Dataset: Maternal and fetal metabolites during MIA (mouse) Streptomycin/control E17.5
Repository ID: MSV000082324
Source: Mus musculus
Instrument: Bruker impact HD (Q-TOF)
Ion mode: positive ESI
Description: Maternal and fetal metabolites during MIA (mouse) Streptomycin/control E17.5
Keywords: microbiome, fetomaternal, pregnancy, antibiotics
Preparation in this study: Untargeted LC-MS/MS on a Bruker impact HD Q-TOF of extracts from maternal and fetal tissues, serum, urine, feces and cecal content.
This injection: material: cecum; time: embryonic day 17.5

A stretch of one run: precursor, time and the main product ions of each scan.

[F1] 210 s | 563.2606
139.0415 ... 203; 151.0385 ... 155; 163.0390 ... 177; 168.1032 ... 259; 180.1045 ... 275; 181.0503 ... 347; 189.0533 ... 203; 205.0488 ... 181; 235.0571 ... 500; 253.0670 ... 151; 271.0818 ... 999; 272.0900 ... 292; 293.1870 ... 404; 294.1917 ... 134; 560.2584 ... 250; 560.3181 ... 137; 561.2657 ... 134; 563.2559 ... 311

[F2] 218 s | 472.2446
86.0978 ... 35; 168.0692 ... 35; 180.1019 ... 911; 181.1046 ... 149; 303.1706 ... 223; 304.1721 ... 63; 347.1619 ... 391; 348.1608 ... 44; 469.2061 ... 32; 469.3112 ... 71; 470.2834 ... 34; 470.3101 ... 54; 472.2443 ... 999

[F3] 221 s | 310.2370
85.0650 ... 157; 123.0836 ... 172; 125.0598 ... 153; 153.0587 ... 162; 155.0941 ... 157; 163.1497 ... 197; 188.1072 ... 162; 222.1955 ... 187; 250.1075 ... 207; 263.0774 ... 300; 264.0859 ... 310; 268.1805 ... 236; 269.1305 ... 226; 273.1893 ... 217; 277.1743 ... 226; 292.2293 ... 521; 293.2199 ... 335; 310.2379 ... 999

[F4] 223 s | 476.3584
84.0831 ... 35; 85.0275 ... 42; 86.0989 ... 43; 107.0527 ... 37; 109.1006 ... 34; 133.1008 ... 60; 135.1175 ... 55; 142.0300 ... 38; 184.0984 ... 42; 186.0330 ... 36; 206.0808 ... 35; 261.2220 ... 35; 279.2320 ... 72; 340.1707 ... 36; 458.2966 ... 42; 474.2534 ... 45; 474.3445 ... 101; 476.3571 ... 999

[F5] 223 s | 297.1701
83.0856 ... 400; 108.0796 ... 143; 124.0739 ... 352; 125.0851 ... 143; 163.0419 ... 161; 164.0702 ... 209; 166.0825 ... 139; 181.1088 ... 139; 181.9823 ... 148; 211.1263 ... 356; 223.1106 ... 152; 224.1745 ... 200; 236.1569 ... 226; 237.1486 ... 204; 239.0889 ... 174; 277.9561 ... 200; 285.1632 ... 269; 297.1681 ... 999

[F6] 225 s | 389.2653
120.0790 ... 696; 133.0974 ... 686; 167.0677 ... 598; 169.1028 ... 519; 173.1268 ... 382; 180.1032 ... 529; 215.1691 ... 510; 266.2090 ... 353; 293.1837 ... 480; 307.9572 ... 431; 331.2303 ... 382; 353.2509 ... 656; 353.2928 ... 656; 364.7107 ... 441; 387.1223 ... 362; 387.2099 ... 627; 387.2396 ... 999; 387.2752 ... 519

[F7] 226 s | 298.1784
83.0849 ... 371; 85.0325 ... 109; 86.9707 ... 166; 105.0769 ... 102; 126.0909 ... 678; 166.0831 ... 480; 168.0794 ... 102; 190.0531 ... 106; 199.9918 ... 134; 233.1910 ... 102; 236.1502 ... 113; 250.0990 ... 117; 262.7907 ... 117; 267.0689 ... 187; 275.1782 ... 109; 290.1708 ... 141; 295.1304 ... 297; 298.1777 ... 999

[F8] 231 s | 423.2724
121.0989 ... 341; 135.1185 ... 185; 171.1155 ... 202; 177.1266 ... 188; 181.1010 ... 221; 197.1342 ... 177; 223.1501 ... 252; 249.1660 ... 202; 261.1475 ... 249; 287.1595 ... 249; 323.2353 ... 194; 369.2449 ... 999; 370.2445 ... 401; 387.2574 ... 373; 388.2571 ... 230; 403.2340 ... 205; 405.2652 ... 681; 421.2576 ... 243

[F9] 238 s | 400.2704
79.0555 ... 65; 136.0615 ... 34; 166.0764 ... 54; 205.0844 ... 47; 221.1499 ... 39; 227.1134 ... 38; 231.2159 ... 36; 236.1317 ... 38; 269.0815 ... 43; 270.1377 ... 34; 275.2081 ... 42; 297.1053 ... 35; 333.1297 ... 32; 341.2468 ... 40; 367.1602 ... 32; 398.1669 ... 41; 398.2685 ... 75; 400.2713 ... 999

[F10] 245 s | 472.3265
85.0299 ... 75; 147.1207 ... 78; 158.1160 ... 42; 159.1178 ... 47; 171.1167 ... 64; 180.0997 ... 56; 181.1024 ... 43; 201.1620 ... 47; 229.1536 ... 44; 275.2027 ... 95; 413.3197 ... 54; 433.3324 ... 47; 453.2828 ... 52; 453.3389 ... 43; 454.3074 ... 41; 470.2599 ... 92; 470.3157 ... 87; 472.3284 ... 999

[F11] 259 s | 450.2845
125.0934 ... 35; 144.1035 ... 59; 151.0760 ... 799; 152.0794 ... 69; 156.0780 ... 47; 159.1188 ... 53; 175.1440 ... 39; 254.1470 ... 31; 255.1717 ... 35; 293.2099 ... 101; 299.1756 ... 33; 395.2959 ... 37; 414.3176 ... 33; 429.2815 ... 31; 447.2834 ... 138; 448.2469 ... 51; 448.2964 ... 147; 450.2844 ... 999

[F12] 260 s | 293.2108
93.0677 ... 90; 116.0585 ... 84; 123.0802 ... 95; 133.0996 ... 232; 135.0786 ... 120; 147.1179 ... 112; 158.0961 ... 126; 177.1269 ... 109; 184.0753 ... 90; 211.1498 ... 98; 236.1595 ... 90; 249.0665 ... 92; 256.2236 ... 104; 257.1878 ... 160; 258.1604 ... 92; 275.2019 ... 207; 276.2015 ... 101; 293.2087 ... 999

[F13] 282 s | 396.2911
119.0836 ... 265; 145.0972 ... 199; 168.1028 ... 323; 185.1301 ... 190; 226.1274 ... 256; 274.1397 ... 349; 317.2098 ... 256; 330.2383 ... 243; 376.2466 ... 208; 377.2499 ... 331; 377.2797 ... 862; 378.2757 ... 212; 379.3045 ... 217; 380.1807 ... 248; 381.3140 ... 362; 394.1270 ... 234; 394.3004 ... 349; 396.2903 ... 999

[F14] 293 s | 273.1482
131.0623 ... 366; 135.1170 ... 386; 171.0358 ... 326; 193.1273 ... 356; 206.1155 ... 376; 213.1200 ... 366; 215.0921 ... 336; 215.1156 ... 297; 224.1286 ... 999; 226.1100 ... 287; 232.1257 ... 297; 233.0975 ... 326; 233.1285 ... 791; 240.1055 ... 346; 241.1550 ... 307; 242.1239 ... 376; 259.0936 ... 485; 271.0828 ... 307

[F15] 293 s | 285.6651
150.0622 ... 58; 185.0854 ... 60; 196.0925 ... 137; 203.0980 ... 54; 206.1120 ... 92; 215.0867 ... 61; 215.1184 ... 288; 224.1248 ... 999; 225.1252 ... 63; 233.1301 ... 686; 242.1390 ... 111; 251.0974 ... 60; 260.1426 ... 258; 263.1516 ... 397; 269.1010 ... 67; 272.1537 ... 443; 274.1566 ... 220; 283.1648 ... 107

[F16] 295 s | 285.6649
81.0728 ... 123; 178.0822 ... 95; 196.0913 ... 155; 205.0987 ... 114; 206.1148 ... 152; 215.1185 ... 409; 224.1241 ... 999; 226.1201 ... 100; 233.1310 ... 720; 242.1360 ... 194; 245.1354 ... 95; 254.1401 ... 122; 260.1435 ... 178; 263.1494 ... 531; 269.1082 ... 111; 272.1574 ... 456; 274.1573 ... 181; 283.1591 ... 111

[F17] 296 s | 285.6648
169.0728 ... 67; 183.0830 ... 95; 203.1032 ... 75; 215.1178 ... 341; 218.1299 ... 65; 224.1238 ... 999; 233.1301 ... 556; 234.1312 ... 61; 242.1309 ... 119; 251.1427 ... 97; 254.1405 ... 76; 260.1500 ... 95; 262.8498 ... 90; 263.1496 ... 411; 271.1203 ... 70; 272.1566 ... 408; 274.1553 ... 251; 283.1618 ... 95

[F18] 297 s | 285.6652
85.0663 ... 90; 93.0685 ... 109; 159.1175 ... 83; 193.1077 ... 103; 196.0910 ... 104; 200.1139 ... 84; 206.1140 ... 130; 215.1202 ... 369; 224.1250 ... 999; 233.1306 ... 456; 242.1342 ... 330; 251.1408 ... 281; 254.1427 ... 478; 262.8462 ... 97; 263.1489 ... 440; 272.1555 ... 357; 274.1576 ... 152; 283.1630 ... 112

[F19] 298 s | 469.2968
135.1152 ... 277; 147.1156 ... 186; 355.2620 ... 277; 413.3154 ... 209; 428.2740 ... 383; 429.2334 ... 465; 431.2738 ... 703; 432.2751 ... 176; 437.2746 ... 639; 437.7841 ... 336; 446.2816 ... 999; 446.7826 ... 585; 447.2420 ... 729; 453.2591 ... 179; 457.7906 ... 193; 465.2517 ... 348; 466.3156 ... 684; 467.3204 ... 522

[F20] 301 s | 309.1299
120.0806 ... 59; 154.0417 ... 70; 171.1194 ... 57; 175.0282 ... 105; 175.1519 ... 53; 204.1047 ... 55; 206.1343 ... 100; 259.1091 ... 74; 265.1889 ... 64; 272.1611 ... 76; 279.1569 ... 53; 290.1485 ... 53; 290.1792 ... 68; 293.2100 ... 80; 298.0729 ... 70; 299.6742 ... 70; 307.2192 ... 72; 309.1318 ... 999

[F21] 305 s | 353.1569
76.0288 ... 48; 110.0765 ... 115; 153.0589 ... 66; 158.1090 ... 72; 159.1121 ... 59; 164.9841 ... 55; 197.1355 ... 54; 199.1488 ... 55; 222.0541 ... 55; 229.1903 ... 47; 239.1450 ... 59; 259.2472 ... 50; 310.2670 ... 64; 351.1610 ... 52; 351.2145 ... 55; 351.2349 ... 63; 351.2795 ... 70; 353.1595 ... 999

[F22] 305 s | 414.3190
85.0268 ... 144; 118.0874 ... 62; 119.0831 ... 63; 159.1174 ... 91; 164.1528 ... 60; 197.1314 ... 86; 215.1787 ... 72; 217.1907 ... 60; 239.1785 ... 88; 252.1842 ... 66; 253.1975 ... 117; 271.2025 ... 94; 395.2836 ... 130; 396.2950 ... 134; 397.3085 ... 89; 412.2263 ... 66; 412.3023 ... 114; 414.3227 ... 999

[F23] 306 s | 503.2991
119.0887 ... 240; 121.1028 ... 213; 171.1163 ... 270; 173.1303 ... 267; 175.1126 ... 196; 187.1487 ... 285; 205.1612 ... 208; 221.1498 ... 199; 403.2716 ... 202; 423.2908 ... 344; 427.2840 ... 302; 439.2870 ... 210; 467.2717 ... 273; 485.2719 ... 216; 487.3075 ... 231; 501.2733 ... 202; 501.3671 ... 190; 503.3008 ... 999

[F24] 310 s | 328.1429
121.1077 ... 51; 158.2048 ... 47; 208.1065 ... 137; 209.1084 ... 68; 215.1030 ... 65; 227.7527 ... 117; 229.2000 ... 54; 238.1097 ... 167; 245.1148 ... 65; 246.1263 ... 59; 268.1192 ... 272; 269.1240 ... 46; 275.1286 ... 83; 298.1270 ... 325; 303.1639 ... 96; 314.6668 ... 75; 318.1667 ... 51; 328.1430 ... 999

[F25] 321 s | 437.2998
85.0274 ... 72; 93.0647 ... 59; 120.0804 ... 75; 121.1007 ... 77; 125.0958 ... 58; 204.1770 ... 192; 205.1760 ... 58; 214.1212 ... 68; 220.1019 ... 58; 267.2029 ... 182; 268.2035 ... 78; 276.1973 ... 317; 309.2399 ... 57; 321.2096 ... 63; 322.2122 ... 66; 339.2262 ... 154; 435.2967 ... 85; 437.2990 ... 999

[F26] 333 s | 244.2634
98.9873 ... 80; 109.1012 ... 88; 110.0609 ... 76; 133.0663 ... 116; 147.1093 ... 124; 176.0208 ... 144; 222.2432 ... 112; 225.1845 ... 92; 244.2619 ... 999

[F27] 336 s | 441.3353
81.0722 ... 370; 107.0893 ... 280; 131.0852 ... 237; 147.1189 ... 245; 149.1355 ... 331; 159.1189 ... 276; 161.1346 ... 258; 163.1488 ... 366; 187.1542 ... 237; 189.1650 ... 379; 203.1764 ... 370; 247.1594 ... 306; 395.3305 ... 241; 421.3327 ... 306; 423.3270 ... 573; 439.3250 ... 254; 439.3580 ... 370; 441.3307 ... 999

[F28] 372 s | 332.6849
149.0598 ... 377; 163.0726 ... 135; 191.1826 ... 132; 215.1824 ... 170; 227.1552 ... 296; 239.1393 ... 156; 240.1432 ... 267; 249.1520 ... 175; 258.1476 ... 170; 262.1432 ... 474; 271.1452 ... 999; 272.1555 ... 183; 280.1508 ... 250; 291.1239 ... 143; 309.6720 ... 137; 312.1736 ... 145; 321.1758 ... 264; 322.1901 ... 148

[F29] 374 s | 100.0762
90.9440 ... 54; 97.0128 ... 112; 100.0772 ... 999

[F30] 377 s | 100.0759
97.0288 ... 78; 100.0756 ... 999

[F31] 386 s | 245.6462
109.1001 ... 183; 157.0701 ... 130; 160.0515 ... 110; 168.0851 ... 123; 171.0886 ... 113; 171.1243 ... 107; 175.0886 ... 163; 184.0959 ... 133; 207.0999 ... 130; 212.1234 ... 127; 215.1239 ... 110; 225.0706 ... 107; 225.1309 ... 999; 226.1678 ... 117; 233.1319 ... 263; 234.1327 ... 213; 242.1331 ... 150; 243.1301 ... 150

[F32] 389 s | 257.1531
85.1047 ... 145; 137.0892 ... 131; 139.0164 ... 141; 144.0616 ... 174; 157.0732 ... 136; 191.1034 ... 127; 197.1013 ... 131; 204.1072 ... 155; 224.1259 ... 324; 226.1369 ... 131; 233.1314 ... 999; 234.1385 ... 380; 236.8075 ... 178; 242.1322 ... 141; 243.1396 ... 131; 245.1448 ... 174; 246.1359 ... 258; 257.1493 ... 188

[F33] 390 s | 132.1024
86.0948 ... 638; 87.0889 ... 128; 92.9428 ... 78; 122.0179 ... 86; 132.0992 ... 999

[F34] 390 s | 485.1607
106.0511 ... 162; 165.0192 ... 176; 173.0226 ... 128; 177.0188 ... 366; 195.0307 ... 119; 271.0578 ... 222; 285.0755 ... 156; 297.0761 ... 165; 299.2581 ... 999; 300.2608 ... 124; 312.2558 ... 102; 379.1156 ... 401; 379.2216 ... 147; 380.1197 ... 104; 391.1181 ... 506; 392.1225 ... 131; 466.2555 ... 153; 485.1590 ... 469

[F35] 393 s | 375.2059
163.1471 ... 92; 174.0894 ... 169; 177.0902 ... 62; 188.1082 ... 280; 213.1118 ... 100; 228.1389 ... 202; 253.1495 ... 60; 315.8491 ... 57; 330.1309 ... 60; 331.1910 ... 66; 332.1594 ... 86; 345.1626 ... 195; 357.2782 ... 149; 358.2906 ... 78; 359.1735 ... 68; 373.2328 ... 72; 373.3023 ... 66; 375.2030 ... 999

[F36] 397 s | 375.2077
97.0583 ... 135; 117.0618 ... 119; 163.0769 ... 142; 175.1040 ... 150; 202.1087 ... 123; 213.1110 ... 307; 221.1575 ... 146; 228.1383 ... 284; 287.1577 ... 177; 319.1500 ... 200; 322.2603 ... 142; 337.2360 ... 135; 345.1167 ... 223; 355.2573 ... 165; 357.2925 ... 142; 373.1133 ... 146; 373.2002 ... 146; 375.2022 ... 999

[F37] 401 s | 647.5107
81.0727 ... 224; 95.0851 ... 111; 121.1052 ... 143; 135.1151 ... 131; 161.1310 ... 106; 187.1286 ... 161; 223.1680 ... 109; 261.2191 ... 204; 279.2323 ... 979; 280.2326 ... 367; 297.2422 ... 913; 298.2476 ... 147; 315.2546 ... 999; 316.2591 ... 247; 317.0612 ... 294; 333.2620 ... 473; 645.3209 ... 125; 645.3860 ... 170

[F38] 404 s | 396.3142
95.0872 ... 176; 108.0922 ... 123; 109.1009 ... 164; 119.0856 ... 123; 127.0768 ... 131; 137.0849 ... 131; 149.1325 ... 180; 159.1195 ... 197; 173.1326 ... 242; 193.1965 ... 270; 197.0988 ... 127; 201.1595 ... 156; 255.2098 ... 139; 299.1347 ... 151; 390.2185 ... 127; 394.2188 ... 192; 394.2668 ... 184; 396.3186 ... 999

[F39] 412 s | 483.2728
104.1097 ... 90; 123.1198 ... 43; 155.0116 ... 92; 173.0257 ... 45; 187.1497 ... 84; 189.1645 ... 69; 205.1639 ... 55; 311.2566 ... 999; 312.2607 ... 194; 313.2629 ... 85; 441.3309 ... 45; 447.2570 ... 76; 465.2532 ... 61; 469.3250 ... 54; 480.2589 ... 49; 480.3236 ... 386; 481.2656 ... 59; 481.3377 ... 155

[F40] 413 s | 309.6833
121.0990 ... 144; 133.1002 ... 100; 179.1544 ... 79; 239.1444 ... 108; 248.1436 ... 294; 249.1508 ... 95; 257.1506 ... 277; 266.1550 ... 198; 267.1601 ... 81; 287.1730 ... 153; 289.1699 ... 97; 296.1742 ... 131; 298.1764 ... 999; 298.6724 ... 253; 299.1760 ... 155; 307.1806 ... 426; 307.6836 ... 104; 309.6862 ... 137

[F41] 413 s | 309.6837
163.0747 ... 86; 187.1455 ... 56; 216.1146 ... 85; 231.1160 ... 60; 239.1393 ... 61; 248.1410 ... 124; 257.1456 ... 76; 263.0928 ... 60; 266.1522 ... 160; 273.0715 ... 63; 287.1687 ... 152; 296.1736 ... 166; 298.1364 ... 65; 298.1754 ... 999; 298.6786 ... 328; 299.1799 ... 98; 307.1263 ... 81; 307.1797 ... 300

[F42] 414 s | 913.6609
149.0954 ... 85; 189.1642 ... 41; 193.1596 ... 36; 217.1602 ... 33; 393.3141 ... 79; 411.3261 ... 234; 412.3306 ... 61; 421.3097 ... 58; 439.3222 ... 150; 440.3268 ... 67; 457.3316 ... 999; 458.3351 ... 300; 459.3374 ... 52; 913.6567 ... 44

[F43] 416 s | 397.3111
81.0693 ... 340; 84.0822 ... 181; 85.0291 ... 282; 93.0710 ... 175; 121.1015 ... 181; 135.1176 ... 409; 203.1794 ... 228; 223.1732 ... 223; 224.0251 ... 191; 247.1714 ... 218; 263.2065 ... 213; 295.0324 ... 218; 354.2104 ... 218; 357.7175 ... 175; 378.2358 ... 181; 380.3147 ... 223; 395.2747 ... 303; 397.3085 ... 999

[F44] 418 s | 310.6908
93.0714 ... 447; 121.1008 ... 471; 193.1097 ... 390; 199.1200 ... 560; 233.0624 ... 406; 244.1109 ... 422; 248.1485 ... 390; 267.1564 ... 439; 288.1695 ... 779; 293.2141 ... 439; 296.2946 ... 357; 296.6756 ... 894; 298.1775 ... 999; 298.6847 ... 755; 299.1790 ... 999; 299.6799 ... 455; 309.1419 ... 430; 309.1822 ... 495

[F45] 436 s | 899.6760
149.1333 ... 90; 175.1483 ... 139; 177.1629 ... 178; 189.1633 ... 125; 203.1790 ... 108; 205.1583 ... 95; 219.1736 ... 96; 221.1546 ... 90; 231.1727 ... 87; 407.3283 ... 91; 409.3473 ... 132; 425.3398 ... 569; 426.3449 ... 137; 427.3560 ... 472; 428.3633 ... 112; 439.3194 ... 140; 443.3510 ... 999; 444.3522 ... 292

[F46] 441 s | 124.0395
111.5283 ... 40; 124.0396 ... 999

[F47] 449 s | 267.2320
86.0255 ... 67; 118.9173 ... 60; 125.0579 ... 54; 137.0629 ... 76; 138.1349 ... 62; 154.9386 ... 58; 172.9535 ... 118; 206.1995 ... 56; 210.9714 ... 123; 211.1646 ... 78; 222.1091 ... 87; 227.1482 ... 60; 235.0948 ... 69; 246.1364 ... 69; 246.9877 ... 91; 254.1409 ... 85; 265.7103 ... 71; 267.2316 ... 999

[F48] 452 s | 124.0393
99.9490 ... 21; 124.0384 ... 999

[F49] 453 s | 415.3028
114.0689 ... 33; 115.0323 ... 61; 116.0742 ... 29; 133.0707 ... 32; 173.1318 ... 41; 187.1436 ... 41; 214.1366 ... 29; 231.1768 ... 29; 246.9943 ... 37; 281.1407 ... 45; 295.0484 ... 35; 337.2043 ... 56; 346.2159 ... 29; 355.2183 ... 35; 402.9081 ... 30; 413.2238 ... 34; 413.3127 ... 69; 415.3056 ... 999

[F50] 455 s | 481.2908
81.0701 ... 113; 98.9824 ... 244; 109.0994 ... 140; 155.0098 ... 999; 165.0918 ... 329; 172.9978 ... 107; 173.0224 ... 291; 229.0460 ... 779; 247.0543 ... 204; 313.2737 ... 493; 357.1815 ... 109; 425.3482 ... 131; 427.6866 ... 109; 443.3409 ... 142; 461.3068 ... 113; 478.3180 ... 202; 479.3152 ... 579; 481.2908 ... 704

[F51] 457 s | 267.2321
137.0449 ... 30; 154.9450 ... 32; 181.0569 ... 38; 181.1501 ... 43; 189.1663 ... 28; 197.1580 ... 31; 211.1640 ... 30; 212.0532 ... 39; 219.1163 ... 27; 225.1900 ... 109; 234.2198 ... 31; 238.1601 ... 39; 247.1439 ... 32; 249.2155 ... 32; 251.2418 ... 32; 252.2343 ... 36; 256.1386 ... 40; 267.2322 ... 999

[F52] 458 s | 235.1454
93.0199 ... 159; 95.0878 ... 87; 112.0278 ... 67; 121.0948 ... 72; 131.0006 ... 87; 149.0141 ... 267; 152.1056 ... 82; 163.1477 ... 157; 164.1114 ... 95; 167.0220 ... 308; 189.1264 ... 175; 193.0816 ... 74; 198.0555 ... 92; 198.1243 ... 488; 199.1263 ... 80; 207.1287 ... 123; 210.0684 ... 67; 235.1451 ... 999

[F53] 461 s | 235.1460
90.0147 ... 44; 95.0855 ... 56; 99.0204 ... 62; 131.0008 ... 89; 133.0308 ... 43; 149.0143 ... 449; 151.1519 ... 114; 167.0213 ... 293; 170.1132 ... 142; 173.1209 ... 61; 185.0317 ... 83; 189.1281 ... 150; 193.1964 ... 47; 198.1286 ... 999; 199.1361 ... 68; 200.1267 ... 67; 207.1302 ... 112; 235.1458 ... 737

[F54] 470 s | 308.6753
81.0728 ... 113; 135.1165 ... 102; 193.1627 ... 102; 201.1629 ... 124; 213.0997 ... 86; 214.1187 ... 100; 225.0407 ... 106; 234.1462 ... 111; 243.1523 ... 197; 247.1350 ... 187; 251.1489 ... 113; 256.1405 ... 957; 257.0765 ... 96; 265.1012 ... 115; 265.1443 ... 999; 274.1483 ... 297; 277.1566 ... 162; 277.7227 ... 113

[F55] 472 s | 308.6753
133.0987 ... 73; 147.1186 ... 73; 171.1191 ... 47; 177.1241 ... 52; 228.1060 ... 47; 229.1121 ... 50; 238.1255 ... 62; 243.0593 ... 48; 247.1351 ... 114; 256.1400 ... 415; 265.1454 ... 999; 266.1480 ... 143; 268.1506 ... 105; 274.1532 ... 295; 277.1581 ... 163; 284.1700 ... 50; 293.0901 ... 48; 298.1747 ... 54

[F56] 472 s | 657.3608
98.9844 ... 45; 109.0293 ... 62; 127.0380 ... 125; 140.9947 ... 37; 155.0122 ... 101; 171.0053 ... 86; 173.0189 ... 109; 183.0075 ... 66; 207.0066 ... 280; 208.0103 ... 58; 225.0144 ... 69; 243.0269 ... 70; 281.0414 ... 203; 317.0117 ... 71; 317.0631 ... 999; 318.0665 ... 72; 565.3124 ... 137; 655.4031 ... 41

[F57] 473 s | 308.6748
121.1016 ... 106; 145.1029 ... 98; 150.0842 ... 69; 176.0856 ... 74; 225.1321 ... 78; 230.1439 ... 69; 233.1406 ... 111; 247.1399 ... 222; 248.1604 ... 102; 253.1290 ... 95; 256.1412 ... 751; 265.1475 ... 999; 266.1472 ... 243; 274.1493 ... 246; 277.1588 ... 89; 284.9094 ... 78; 285.9162 ... 78; 297.1667 ... 128

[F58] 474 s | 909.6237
95.0870 ... 38; 119.0860 ... 38; 187.1486 ... 45; 201.1683 ... 51; 249.1533 ... 35; 395.2972 ... 37; 409.3082 ... 63; 411.3188 ... 38; 419.2792 ... 34; 437.3055 ... 157; 438.3088 ... 51; 455.3157 ... 999; 456.2578 ... 49; 456.3245 ... 308; 457.3230 ... 126; 473.3757 ... 32; 477.2963 ... 49; 909.6227 ... 100

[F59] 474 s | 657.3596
98.9869 ... 70; 109.0278 ... 71; 111.1173 ... 40; 127.0411 ... 120; 155.0067 ... 93; 171.0078 ... 66; 173.0188 ... 107; 183.0083 ... 67; 207.0062 ... 416; 208.0154 ... 57; 225.0184 ... 43; 243.0227 ... 114; 281.0126 ... 79; 281.0393 ... 208; 317.0623 ... 999; 318.0690 ... 58; 565.3171 ... 200; 653.8736 ... 46

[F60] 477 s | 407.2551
81.0705 ... 152; 86.9586 ... 57; 95.0872 ... 98; 97.0987 ... 90; 109.0961 ... 91; 113.0001 ... 389; 133.0992 ... 46; 137.1320 ... 107; 169.0243 ... 999; 170.0307 ... 50; 185.1364 ... 52; 186.0704 ... 45; 187.0380 ... 135; 289.0737 ... 57; 293.0443 ... 46; 389.2571 ... 50; 391.3192 ... 73; 407.2584 ... 138
